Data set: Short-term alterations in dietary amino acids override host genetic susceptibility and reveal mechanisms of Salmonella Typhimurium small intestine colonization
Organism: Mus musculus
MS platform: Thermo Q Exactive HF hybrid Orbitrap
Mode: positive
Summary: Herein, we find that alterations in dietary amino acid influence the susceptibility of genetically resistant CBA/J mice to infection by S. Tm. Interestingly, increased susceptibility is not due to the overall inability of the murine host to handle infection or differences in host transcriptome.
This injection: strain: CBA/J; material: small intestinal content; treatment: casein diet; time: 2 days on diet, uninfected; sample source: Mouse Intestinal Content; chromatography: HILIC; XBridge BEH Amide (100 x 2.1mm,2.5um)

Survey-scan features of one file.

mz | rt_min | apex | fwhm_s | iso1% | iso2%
94.045 | 10.51 | 5.9e5 | 5 | - | -
155.030 | 10.51 | 2.4e6 | 5 | - | -
169.046 | 10.52 | 1.9e6 | 4 | 6 | -
128.019 | 10.52 | 3.6e6 | 6 | 14 | 15
152.036 | 10.52 | 2.6e6 | 6 | 1 | 7
265.016 | 10.52 | 2.2e6 | 4 | 24 | 30
114.004 | 10.52 | 1.5e6 | 4 | 3 | -
82.014 | 10.52 | 5.8e5 | 6 | - | -
223.989 | 10.53 | 1.2e6 | 4 | 4 | -
123.040 | 10.53 | 1.1e6 | 6 | 4 | 17
82.538 | 10.53 | 1.0e6 | 3 | - | -
555.799 | 10.53 | 5.7e5 | 5 | 23 | -
333.132 | 10.53 | 4.4e5 | 7 | - | -
331.135 | 10.53 | 3.1e6 | 8 | - | -
242.000 | 10.53 | 7.8e5 | 4 | - | -
252.163 | 10.54 | 4.7e5 | 6 | 37 | -
111.012 | 10.54 | 4.4e5 | 6 | - | -
445.115 | 10.54 | 4.4e5 | 6 | - | -
310.163 | 10.55 | 7.2e5 | 2 | - | -
616.318 | 10.55 | 7.2e5 | 5 | 61 | -
259.171 | 10.55 | 6.3e5 | 5 | 29 | -
118.086 | 10.56 | 8.4e5 | 5 | - | -
517.335 | 10.56 | 4.6e5 | 6 | 28 | -
606.838 | 10.56 | 4.4e5 | 5 | 59 | -
446.225 | 10.57 | 5.0e5 | 5 | 27 | -
155.030 | 10.57 | 1.5e6 | 3 | - | -
309.155 | 10.58 | 1.2e6 | 10 | - | -
291.155 | 10.59 | 2.4e6 | 6 | - | -
348.188 | 10.59 | 7.1e5 | 5 | 17 | -
552.288 | 10.60 | 9.6e5 | 8 | 24 | -
318.177 | 10.62 | 5.8e5 | 5 | 15 | -
310.163 | 10.62 | 1.2e6 | 5 | - | -
77.290 | 10.62 | 1.1e6 | 3 | - | -
867.875 | 10.62 | 7.9e5 | 6 | 81 | -
273.144 | 10.63 | 1.9e6 | 10 | 14 | -
118.086 | 10.63 | 9.5e5 | 4 | - | -
639.293 | 10.63 | 4.5e5 | 6 | - | -
291.155 | 10.64 | 2.7e6 | 6 | 13 | -
332.151 | 10.64 | 4.7e5 | 6 | - | -
331.147 | 10.65 | 3.4e6 | 7 | - | -
617.324 | 10.65 | 1.6e6 | 5 | 30 | 7
639.306 | 10.65 | 4.6e5 | 4 | 25 | -
77.291 | 10.66 | 5.4e5 | 4 | - | -
246.134 | 10.66 | 5.3e5 | 19 | - | -
77.290 | 10.67 | 1.1e6 | 7 | - | -
477.765 | 10.67 | 4.2e5 | 5 | 51 | -
918.398 | 10.67 | 8.0e5 | 6 | 79 | -
293.136 | 10.68 | 3.0e6 | 8 | 13 | -
118.086 | 10.68 | 8.6e5 | 2 | - | -
479.290 | 10.68 | 4.8e5 | 5 | 67 | -
472.282 | 10.68 | 1.6e6 | 6 | 49 | -
214.640 | 10.70 | 4.6e5 | 8 | 20 | -
564.788 | 10.70 | 4.6e5 | 5 | - | -
309.176 | 10.72 | 4.4e5 | 4 | - | -
410.213 | 10.72 | 3.5e6 | 7 | 17 | -
74.096 | 10.72 | 3.4e6 | 3 | - | -
762.824 | 10.72 | 9.9e5 | 5 | 68 | -
118.086 | 10.72 | 9.7e5 | 3 | - | -
156.593 | 10.75 | 1.2e6 | 6 | 13 | -
116.071 | 10.75 | 4.3e5 | 11 | - | -
74.096 | 10.75 | 3.2e6 | 6 | - | -
604.288 | 10.76 | 5.0e5 | 6 | - | -
748.293 | 10.76 | 4.8e5 | 5 | 26 | -
156.077 | 10.77 | 6.7e5 | 4 | - | -
118.086 | 10.79 | 9.1e5 | 10 | - | -
382.228 | 10.79 | 4.6e5 | 7 | - | -
259.158 | 10.79 | 1.1e6 | 6 | 23 | -
156.077 | 10.80 | 6.8e5 | 1 | - | -
504.241 | 10.80 | 5.8e5 | 5 | 12 | -
364.173 | 10.80 | 7.1e5 | 6 | 18 | -
381.224 | 10.81 | 2.5e6 | 7 | - | -
741.303 | 10.81 | 1.5e6 | 5 | 68 | -
487.166 | 10.82 | 5.5e5 | 9 | 21 | -
400.267 | 10.82 | 2.3e6 | 7 | 18 | 2
200.637 | 10.82 | 9.1e5 | 7 | 20 | -
1008.361 | 10.82 | 8.1e5 | 7 | - | -
156.077 | 10.82 | 8.0e5 | 3 | - | -
325.113 | 10.82 | 7.3e5 | 9 | - | -
76.027 | 10.82 | 5.2e5 | 9 | - | -
649.218 | 10.82 | 7.5e5 | 8 | - | -
85.029 | 10.82 | 4.8e5 | 8 | - | -
597.281 | 10.83 | 1.3e6 | 13 | - | -
175.119 | 10.83 | 9.1e5 | 25 | - | -
394.183 | 10.86 | 6.1e5 | 6 | 19 | -
690.214 | 10.86 | 5.0e5 | 12 | - | -
74.096 | 10.86 | 3.1e6 | 2 | - | -
479.272 | 10.87 | 4.8e5 | 5 | - | -
689.211 | 10.87 | 1.7e6 | 13 | - | -
146.165 | 10.88 | 1.5e6 | 4 | - | -
789.812 | 10.89 | 4.4e5 | 5 | - | -
74.096 | 10.90 | 3.3e6 | 3 | - | -
146.165 | 10.90 | 1.5e6 | 2 | 9 | -
826.854 | 10.90 | 4.9e5 | 5 | 38 | -
355.209 | 10.91 | 8.8e5 | 7 | - | -
74.096 | 10.92 | 3.0e6 | 2 | - | -
372.261 | 10.92 | 2.2e6 | 7 | 16 | 2
366.187 | 10.93 | 7.8e5 | 17 | 16 | -
125.986 | 10.93 | 5.9e5 | 20 | - | -
513.765 | 10.93 | 4.6e5 | 4 | 42 | -
776.822 | 10.93 | 3.6e6 | 5 | 70 | -
146.165 | 10.94 | 1.5e6 | 6 | - | -
443.298 | 10.95 | 5.8e5 | 7 | 22 | -
74.096 | 10.96 | 2.9e6 | 3 | - | -
429.282 | 10.96 | 4.7e5 | 6 | 23 | -
118.086 | 10.96 | 8.5e5 | 2 | - | -
880.391 | 10.96 | 7.0e5 | 6 | 81 | -
125.986 | 10.97 | 6.6e5 | 1 | - | -
424.212 | 10.97 | 4.7e5 | 18 | 25 | -
237.158 | 10.97 | 4.2e5 | 6 | 28 | -
473.308 | 10.98 | 7.2e5 | 6 | 22 | 4
423.209 | 10.99 | 2.8e6 | 19 | - | -
691.769 | 10.99 | 6.9e5 | 6 | 25 | -
156.077 | 10.99 | 5.5e5 | 3 | - | -
156.077 | 11.00 | 5.3e5 | 12 | - | -
692.271 | 11.00 | 4.5e5 | 6 | 15 | -
548.258 | 11.01 | 4.2e5 | 7 | - | -
74.096 | 11.01 | 2.8e6 | 1 | - | -
524.256 | 11.03 | 1.1e6 | 14 | - | -
396.198 | 11.03 | 7.6e5 | 15 | - | -
74.096 | 11.06 | 2.9e6 | 2 | - | -
74.096 | 11.07 | 2.9e6 | 2 | - | -
385.219 | 11.07 | 1.1e6 | 6 | 16 | 2
74.096 | 11.08 | 2.8e6 | 2 | - | -
303.214 | 11.11 | 2.8e6 | 7 | - | -
568.271 | 11.11 | 9.8e5 | 8 | 23 | 5
118.086 | 11.11 | 8.6e5 | 5 | - | -
412.230 | 11.11 | 6.2e5 | 8 | 18 | -
310.192 | 11.12 | 1.1e6 | 6 | 5 | -
146.165 | 11.15 | 9.2e5 | 3 | - | -
118.086 | 11.16 | 9.1e5 | 11 | - | -
341.193 | 11.16 | 5.0e5 | 7 | - | -
413.213 | 11.17 | 1.1e6 | 19 | 18 | -
404.250 | 11.17 | 4.3e5 | 5 | 18 | -
146.165 | 11.18 | 1.0e6 | 4 | - | -
74.096 | 11.18 | 2.9e6 | 2 | - | -
125.986 | 11.18 | 1.8e6 | 8 | - | -
74.096 | 11.19 | 2.9e6 | 3 | - | -
125.986 | 11.20 | 3.1e6 | 1 | - | -
167.013 | 11.20 | 1.6e6 | 2 | - | -
84.960 | 11.21 | 2.3e6 | 2 | - | -
628.267 | 11.21 | 2.2e6 | 6 | 25 | 6
143.997 | 11.21 | 6.6e5 | 2 | - | -
74.096 | 11.21 | 2.7e6 | 1 | - | -
143.997 | 11.23 | 1.2e6 | 2 | - | -
74.096 | 11.24 | 2.8e6 | 1 | - | -
827.346 | 11.25 | 1.5e6 | 6 | 82 | -
143.997 | 11.25 | 1.3e6 | 1 | - | -
255.944 | 11.25 | 8.5e5 | 7 | - | -
185.024 | 11.25 | 4.8e5 | 5 | 6 | -
214.918 | 11.26 | 8.7e5 | 7 | 4 | -
143.997 | 11.27 | 1.3e6 | 2 | - | -
243.656 | 11.27 | 1.8e6 | 7 | - | -
244.157 | 11.28 | 4.3e5 | 7 | - | -
486.303 | 11.29 | 1.3e6 | 8 | 21 | 3
146.165 | 11.31 | 8.0e5 | 3 | - | -
777.319 | 11.32 | 5.2e5 | 5 | - | -
74.096 | 11.33 | 2.9e6 | 5 | - | -
509.165 | 11.35 | 1.5e6 | 8 | 20 | 5
255.086 | 11.35 | 5.2e5 | 8 | 17 | -
332.229 | 11.36 | 4.6e5 | 6 | - | -
143.997 | 11.37 | 7.1e5 | 1 | - | -
494.204 | 11.39 | 2.1e6 | 6 | - | -
74.096 | 11.39 | 3.0e6 | 6 | - | -
118.086 | 11.39 | 9.5e5 | 9 | - | -
143.997 | 11.39 | 6.9e5 | 9 | - | -
84.960 | 11.40 | 1.7e6 | 2 | - | -
167.013 | 11.41 | 1.8e6 | 2 | - | -
162.076 | 11.41 | 5.9e5 | 54 | - | -
777.811 | 11.42 | 1.9e6 | 5 | 76 | -
433.266 | 11.42 | 6.6e5 | 6 | 42 | -
426.258 | 11.42 | 1.2e6 | 5 | 50 | -
74.096 | 11.43 | 2.6e6 | 1 | - | -
74.096 | 11.44 | 2.8e6 | 1 | - | -
125.986 | 11.44 | 3.1e6 | 2 | - | -
840.335 | 11.44 | 1.1e6 | 6 | 75 | -
868.846 | 11.45 | 5.5e5 | 6 | 88 | -
846.308 | 11.45 | 4.8e5 | 9 | 38 | 12
74.096 | 11.45 | 2.7e6 | 1 | - | -
167.013 | 11.47 | 1.2e6 | 3 | - | -
74.096 | 11.48 | 2.7e6 | 2 | - | -
74.096 | 11.49 | 2.6e6 | 1 | - | -
118.086 | 11.49 | 8.7e5 | 2 | - | -
125.986 | 11.52 | 2.1e6 | 4 | - | -
947.881 | 11.54 | 1.2e6 | 6 | 51 | 6
419.261 | 11.54 | 4.5e5 | 6 | 18 | -
74.096 | 11.55 | 2.7e6 | 4 | - | -
741.801 | 11.55 | 2.3e6 | 6 | 69 | -
118.086 | 11.55 | 8.8e5 | 3 | - | -
742.804 | 11.56 | 6.8e5 | 6 | - | -
948.382 | 11.57 | 1.1e6 | 6 | - | -
419.251 | 11.58 | 7.7e5 | 6 | 39 | -
309.166 | 11.58 | 7.7e5 | 25 | - | -
162.076 | 11.58 | 6.0e5 | 7 | - | -
600.261 | 11.58 | 1.2e6 | 6 | 25 | -
912.362 | 11.59 | 1.7e6 | 6 | 85 | -
118.086 | 11.59 | 8.7e5 | 3 | - | -
167.013 | 11.60 | 7.3e5 | 6 | - | -
74.096 | 11.60 | 2.7e6 | 2 | - | -
125.986 | 11.60 | 1.6e6 | 2 | - | -
585.262 | 11.61 | 7.8e5 | 9 | 25 | 6
74.096 | 11.63 | 2.7e6 | 3 | - | -
118.086 | 11.65 | 8.8e5 | 5 | - | -
125.986 | 11.65 | 1.4e6 | 3 | - | -
74.096 | 11.66 | 2.7e6 | 2 | - | -
686.309 | 11.67 | 4.3e5 | 9 | 31 | 7
74.096 | 11.67 | 2.7e6 | 1 | - | -
666.245 | 11.67 | 1.2e6 | 5 | 29 | 7
688.227 | 11.69 | 6.0e5 | 5 | - | -
74.096 | 11.70 | 2.7e6 | 3 | - | -
125.986 | 11.71 | 1.2e6 | 1 | - | -
446.225 | 11.74 | 3.7e6 | 9 | 19 | 3
74.096 | 11.74 | 2.6e6 | 1 | - | -
74.096 | 11.75 | 2.5e6 | 2 | - | -
125.986 | 11.75 | 9.5e5 | 2 | - | -
118.086 | 11.76 | 8.4e5 | 3 | - | -
74.096 | 11.80 | 2.5e6 | 2 | - | -
125.986 | 11.81 | 9.3e5 | 1 | - | -
74.096 | 11.82 | 2.6e6 | 2 | - | -
125.986 | 11.83 | 9.1e5 | 2 | - | -
118.086 | 11.83 | 8.4e5 | 2 | - | -
74.096 | 11.85 | 2.4e6 | 2 | - | -
125.986 | 11.85 | 8.1e5 | 1 | - | -
74.096 | 11.86 | 2.6e6 | 4 | - | -
162.076 | 11.87 | 5.3e5 | 3 | - | -
758.224 | 11.87 | 4.3e5 | 6 | - | -
118.086 | 11.88 | 8.5e5 | 2 | - | -
74.096 | 11.91 | 2.4e6 | 1 | - | -
74.096 | 11.92 | 2.5e6 | 2 | - | -
118.086 | 11.94 | 8.6e5 | 1 | - | -
162.076 | 11.94 | 5.4e5 | 3 | - | -
74.096 | 11.94 | 2.5e6 | 1 | - | -
74.096 | 11.95 | 2.4e6 | 1 | - | -
118.086 | 11.95 | 8.3e5 | 2 | - | -
74.096 | 11.96 | 2.5e6 | 1 | - | -
118.086 | 11.98 | 8.4e5 | 2 | - | -
162.076 | 11.98 | 5.4e5 | 9 | - | -
74.096 | 11.99 | 2.6e6 | 3 | - | -
741.291 | 11.99 | 1.1e6 | 5 | 64 | -
125.986 | 12.01 | 7.1e5 | 2 | - | -
125.986 | 12.02 | 7.0e5 | 2 | - | -
74.096 | 12.04 | 2.5e6 | 1 | - | -
118.086 | 12.06 | 7.9e5 | 2 | - | -
125.986 | 12.07 | 6.5e5 | 2 | - | -
74.096 | 12.09 | 2.6e6 | 2 | - | -
118.086 | 12.09 | 8.8e5 | 2 | - | -
74.096 | 12.11 | 2.5e6 | 2 | - | -
162.076 | 12.11 | 5.3e5 | 3 | - | -
118.086 | 12.13 | 8.9e5 | 3 | - | -
118.086 | 12.16 | 8.8e5 | 4 | - | -
162.076 | 12.16 | 5.3e5 | 2 | - | -
74.096 | 12.20 | 2.5e6 | 3 | - | -
162.076 | 12.20 | 5.5e5 | 3 | - | -
74.096 | 12.22 | 2.3e6 | 2 | - | -
162.076 | 12.26 | 5.3e5 | 2 | - | -
74.096 | 12.27 | 2.4e6 | 3 | - | -
74.096 | 12.30 | 2.4e6 | 1 | - | -
74.096 | 12.31 | 2.5e6 | 1 | - | -
162.076 | 12.31 | 5.4e5 | 3 | - | -
74.096 | 12.34 | 2.4e6 | 1 | - | -
125.986 | 12.34 | 5.6e5 | 2 | - | -
74.096 | 12.37 | 2.5e6 | 3 | - | -
74.096 | 12.38 | 2.3e6 | 2 | - | -
918.329 | 12.38 | 9.8e5 | 5 | 79 | -
118.086 | 12.38 | 9.2e5 | 2 | - | -
309.166 | 12.38 | 6.3e5 | 8 | - | -
162.076 | 12.38 | 5.5e5 | 5 | - | -
74.096 | 12.39 | 2.5e6 | 1 | - | -
74.096 | 12.40 | 2.3e6 | 1 | - | -
118.086 | 12.41 | 9.0e5 | 1 | - | -
162.076 | 12.41 | 5.5e5 | 2 | - | -
125.986 | 12.41 | 5.1e5 | 3 | - | -
919.332 | 12.41 | 4.2e5 | 5 | 15 | -
118.086 | 12.44 | 9.0e5 | 2 | - | -
162.076 | 12.45 | 5.4e5 | 2 | - | -
74.096 | 12.47 | 2.5e6 | 4 | - | -
74.096 | 12.48 | 2.4e6 | 1 | - | -
162.076 | 12.49 | 5.5e5 | 1 | - | -
74.096 | 12.51 | 2.4e6 | 2 | - | -
74.096 | 12.52 | 2.4e6 | 2 | - | -
118.086 | 12.52 | 8.7e5 | 1 | - | -
125.986 | 12.53 | 4.9e5 | 8 | - | -
74.096 | 12.54 | 2.5e6 | 4 | - | -
162.076 | 12.58 | 5.7e5 | 2 | - | -
999.356 | 12.60 | 3.7e6 | 6 | 83 | -
479.746 | 12.60 | 6.5e5 | 6 | 45 | -
74.096 | 12.61 | 2.6e6 | 1 | - | -
162.076 | 12.62 | 5.6e5 | 1 | - | -
118.086 | 12.64 | 9.4e5 | 8 | - | -
74.096 | 12.64 | 2.6e6 | 1 | - | -
162.076 | 12.66 | 5.8e5 | 2 | - | -
118.086 | 12.67 | 9.2e5 | 2 | - | -
74.096 | 12.67 | 2.4e6 | 1 | - | -
74.096 | 12.69 | 2.4e6 | 2 | - | -
162.076 | 12.69 | 5.8e5 | 5 | - | -
125.986 | 12.69 | 5.0e5 | 3 | - | -
118.086 | 12.70 | 8.7e5 | 2 | - | -
74.096 | 12.72 | 2.4e6 | 3 | - | -
118.086 | 12.75 | 8.1e5 | 2 | - | -
74.096 | 12.76 | 2.3e6 | 1 | - | -
162.076 | 12.76 | 5.7e5 | 2 | - | -
125.986 | 12.76 | 4.5e5 | 22 | - | -
118.086 | 12.79 | 9.2e5 | 5 | - | -
162.076 | 12.80 | 5.8e5 | 4 | - | -
74.096 | 12.81 | 2.3e6 | 4 | - | -
74.096 | 12.83 | 2.2e6 | 1 | - | -
74.096 | 12.86 | 2.4e6 | 3 | - | -
162.076 | 12.87 | 5.8e5 | 2 | - | -
74.096 | 12.89 | 2.3e6 | 1 | - | -
74.096 | 12.89 | 2.4e6 | 2 | - | -
162.076 | 12.90 | 5.8e5 | 2 | - | -
162.076 | 12.93 | 6.0e5 | 2 | - | -
74.096 | 12.95 | 2.4e6 | 4 | - | -
118.086 | 12.96 | 8.9e5 | 1 | - | -
162.076 | 13.01 | 5.6e5 | 2 | - | -
74.096 | 13.03 | 2.3e6 | 3 | - | -
74.096 | 13.04 | 2.2e6 | 2 | - | -
118.086 | 13.05 | 9.0e5 | 3 | - | -
74.096 | 13.08 | 2.3e6 | 1 | - | -
74.096 | 13.08 | 2.2e6 | 1 | - | -
74.096 | 13.12 | 2.3e6 | 1 | - | -
74.096 | 13.13 | 2.3e6 | 4 | - | -
118.086 | 13.13 | 9.1e5 | 3 | - | -
74.096 | 13.16 | 2.3e6 | 1 | - | -
118.086 | 13.18 | 8.9e5 | 2 | - | -
74.096 | 13.19 | 2.2e6 | 2 | - | -
162.076 | 13.20 | 5.8e5 | 2 | - | -
74.096 | 13.21 | 2.3e6 | 2 | - | -
118.086 | 13.22 | 9.1e5 | 2 | - | -
74.096 | 13.26 | 2.2e6 | 2 | - | -
118.086 | 13.26 | 9.0e5 | 1 | - | -
118.086 | 13.27 | 9.0e5 | 1 | - | -
74.096 | 13.29 | 2.2e6 | 2 | - | -
162.076 | 13.30 | 5.8e5 | 7 | - | -
74.096 | 13.31 | 2.3e6 | 2 | - | -
74.096 | 13.33 | 2.1e6 | 1 | - | -
74.096 | 13.35 | 2.2e6 | 1 | - | -
118.086 | 13.35 | 8.5e5 | 1 | - | -
162.076 | 13.35 | 5.7e5 | 1 | - | -
74.096 | 13.36 | 2.2e6 | 1 | - | -
162.076 | 13.40 | 6.0e5 | 3 | - | -
74.096 | 13.41 | 2.2e6 | 3 | - | -
74.096 | 13.42 | 2.1e6 | 2 | - | -
162.076 | 13.43 | 5.9e5 | 1 | - | -
162.076 | 13.46 | 6.0e5 | 2 | - | -
162.076 | 13.48 | 6.0e5 | 6 | - | -
74.096 | 13.51 | 2.2e6 | 1 | - | -
74.096 | 13.57 | 2.3e6 | 4 | - | -
74.096 | 13.59 | 2.1e6 | 1 | - | -
74.096 | 13.59 | 2.2e6 | 1 | - | -
162.076 | 13.61 | 5.8e5 | 2 | - | -
74.096 | 13.61 | 2.2e6 | 3 | - | -
118.086 | 13.64 | 9.2e5 | 4 | - | -
162.076 | 13.68 | 6.0e5 | 2 | - | -
74.096 | 13.69 | 2.2e6 | 3 | - | -
118.086 | 13.69 | 9.4e5 | 4 | - | -
162.076 | 13.70 | 5.7e5 | 2 | - | -
74.096 | 13.73 | 2.2e6 | 1 | - | -
162.076 | 13.74 | 5.8e5 | 1 | - | -
74.096 | 13.75 | 2.2e6 | 3 | - | -
118.086 | 13.77 | 9.0e5 | 2 | - | -
162.076 | 13.78 | 5.9e5 | 2 | - | -
162.076 | 13.80 | 5.7e5 | 1 | - | -
74.096 | 13.80 | 2.2e6 | 2 | - | -
118.086 | 13.81 | 9.5e5 | 4 | - | -
162.076 | 13.81 | 5.8e5 | 2 | - | -
74.096 | 13.83 | 2.2e6 | 3 | - | -
74.096 | 13.88 | 2.2e6 | 3 | - | -
74.096 | 13.88 | 2.2e6 | 2 | - | -
162.076 | 13.89 | 5.8e5 | 3 | - | -
74.096 | 13.92 | 2.2e6 | 3 | - | -
162.076 | 13.92 | 5.9e5 | 2 | - | -
162.076 | 13.95 | 5.7e5 | 2 | - | -
74.096 | 13.96 | 2.2e6 | 1 | - | -
74.096 | 13.98 | 2.2e6 | 2 | - | -
162.076 | 13.98 | 5.9e5 | 1 | - | -
118.086 | 14.00 | 9.5e5 | 3 | - | -
74.096 | 14.00 | 2.2e6 | 2 | - | -
118.086 | 14.02 | 9.7e5 | 7 | - | -
162.076 | 14.05 | 5.9e5 | 7 | - | -
74.096 | 14.09 | 2.2e6 | 2 | - | -
74.096 | 14.11 | 2.2e6 | 2 | - | -
118.086 | 14.12 | 9.3e5 | 2 | - | -
118.086 | 14.15 | 9.4e5 | 3 | - | -
74.096 | 14.16 | 2.2e6 | 3 | - | -
74.096 | 14.18 | 2.1e6 | 3 | - | -
118.086 | 14.18 | 9.5e5 | 2 | - | -
162.076 | 14.20 | 5.9e5 | 3 | - | -
162.076 | 14.23 | 5.7e5 | 2 | - | -
74.096 | 14.23 | 2.2e6 | 3 | - | -
118.086 | 14.24 | 9.4e5 | 2 | - | -
74.096 | 14.27 | 2.2e6 | 2 | - | -
162.076 | 14.28 | 5.9e5 | 3 | - | -
74.096 | 14.30 | 2.1e6 | 2 | - | -
118.086 | 14.30 | 8.9e5 | 1 | - | -
74.096 | 14.32 | 2.2e6 | 3 | - | -
74.096 | 14.33 | 2.1e6 | 2 | - | -
162.076 | 14.33 | 5.8e5 | 2 | - | -
118.086 | 14.35 | 9.4e5 | 5 | - | -
74.096 | 14.37 | 2.2e6 | 1 | - | -
118.086 | 14.37 | 9.4e5 | 3 | - | -
